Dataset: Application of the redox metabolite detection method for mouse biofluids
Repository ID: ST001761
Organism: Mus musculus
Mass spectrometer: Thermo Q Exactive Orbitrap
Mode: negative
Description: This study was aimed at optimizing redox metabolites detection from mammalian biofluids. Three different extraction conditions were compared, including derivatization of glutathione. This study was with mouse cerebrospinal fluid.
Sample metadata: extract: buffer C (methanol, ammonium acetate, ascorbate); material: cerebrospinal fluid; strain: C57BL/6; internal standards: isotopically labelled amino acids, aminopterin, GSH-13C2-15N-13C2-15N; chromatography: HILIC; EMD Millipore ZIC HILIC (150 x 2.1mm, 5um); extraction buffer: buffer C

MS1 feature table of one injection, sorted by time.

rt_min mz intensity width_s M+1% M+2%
10.04 155.108 5.2e4 266 - -
10.04 89.013 3.9e4 29 - -
10.04 127.076 3.6e4 58 - -
10.04 111.020 3.4e4 24 - -
10.04 241.145 2.9e4 10 - -
10.04 305.212 2.8e4 26 - -
10.04 183.103 2.7e4 23 - -
10.04 265.164 2.6e4 8 - -
10.04 111.045 2.5e4 13 - -
10.04 150.989 2.5e4 8 - -
10.04 166.023 2.4e4 21 - -
10.04 615.056 2.4e4 19 - -
10.04 194.082 2.3e4 7 - -
10.04 135.945 2.1e4 8 - -
10.04 381.014 1.9e4 9 - -
10.04 251.165 1.8e4 4 - -
10.06 309.174 2.8e4 7 - -
10.07 332.063 1.6e5 4 - -
10.07 335.043 1.6e5 6 - -
10.07 339.200 1.6e5 4 18 -
10.07 131.024 1.5e5 27 - -
10.07 359.043 1.4e5 7 - -
10.07 351.057 1.4e5 7 - -
10.07 299.038 1.3e5 30 16 -
10.07 347.043 1.1e5 4 - -
10.07 257.981 1.1e5 4 - -
10.07 305.052 1.1e5 4 - -
10.07 96.977 1.1e5 17 - -
10.07 146.018 9.6e4 37 - -
10.07 142.999 9.2e4 34 - -
10.07 349.042 7.9e4 4 - -
10.07 471.026 7.7e4 4 - -
10.07 389.034 7.7e4 6 - -
10.07 327.034 7.7e4 7 - -
10.07 409.008 7.2e4 4 - -
10.07 135.045 7.0e4 90 - -
10.07 253.002 6.9e4 4 - -
10.07 278.999 6.9e4 6 - -
10.07 379.050 6.5e4 17 - -
10.07 233.007 6.2e4 23 - -
10.07 297.153 5.7e4 4 - -
10.07 373.039 5.6e4 4 - -
10.07 583.026 5.5e4 6 - -
10.07 100.988 5.3e4 29 - -
10.07 570.998 5.0e4 7 - -
10.07 326.188 5.0e4 5 - -
10.07 322.933 4.8e4 8 - -
10.07 426.938 4.6e4 3 - -
10.07 390.048 4.2e4 15 - -
10.07 150.002 4.2e4 14 - -
10.07 358.047 4.1e4 4 - -
10.07 334.046 4.1e4 7 - -
10.07 168.999 4.0e4 37 - -
10.07 353.054 3.9e4 6 - -
10.07 113.061 3.8e4 84 - -
10.07 398.058 3.7e4 11 - -
10.07 323.062 3.6e4 13 - -
10.07 302.052 3.6e4 3 - -
10.07 212.002 3.5e4 10 - -
10.07 407.045 3.5e4 4 - -
10.07 344.995 3.4e4 20 - -
10.07 167.045 3.4e4 10 - -
10.07 442.975 3.4e4 7 - -
10.07 147.018 3.3e4 8 - -
10.07 103.999 3.2e4 13 - -
10.07 364.991 3.2e4 7 - -
10.07 601.036 3.2e4 4 - -
10.07 361.027 3.1e4 27 - -
10.07 457.175 2.9e4 12 - -
10.07 401.035 2.8e4 7 - -
10.07 418.044 2.7e4 19 - -
10.07 448.993 2.7e4 4 - -
10.07 586.994 2.5e4 4 - -
10.07 123.056 2.4e4 15 - -
10.07 394.041 2.4e4 4 - -
10.07 593.059 2.1e4 13 - -
10.07 453.015 2.1e4 4 - -
10.07 645.035 2.0e4 7 - -
10.07 567.067 2.0e4 7 - -
10.07 362.053 1.8e4 7 - -
10.09 250.986 2.9e4 25 - -
10.11 164.057 1.7e5 30 - -
10.11 147.035 1.4e5 23 - -
10.11 208.046 1.3e5 25 - -
10.11 129.024 9.9e4 23 - -
10.11 102.028 8.1e4 32 - -
10.11 343.016 7.9e4 29 - -
10.11 317.049 6.9e4 30 21 48
10.11 224.083 4.4e4 11 - -
10.11 298.972 3.9e4 26 - -
10.11 168.955 3.7e4 28 - -
10.11 194.027 3.7e4 11 - -
10.11 439.014 3.7e4 24 - -
10.11 185.118 3.5e4 36 - -
10.11 312.008 3.4e4 5 - -
10.11 671.035 2.6e4 7 - -
10.11 574.983 2.6e4 4 - -
10.11 413.015 2.2e4 7 - -
10.11 275.002 1.9e4 12 - -
10.11 443.054 1.8e4 17 - -
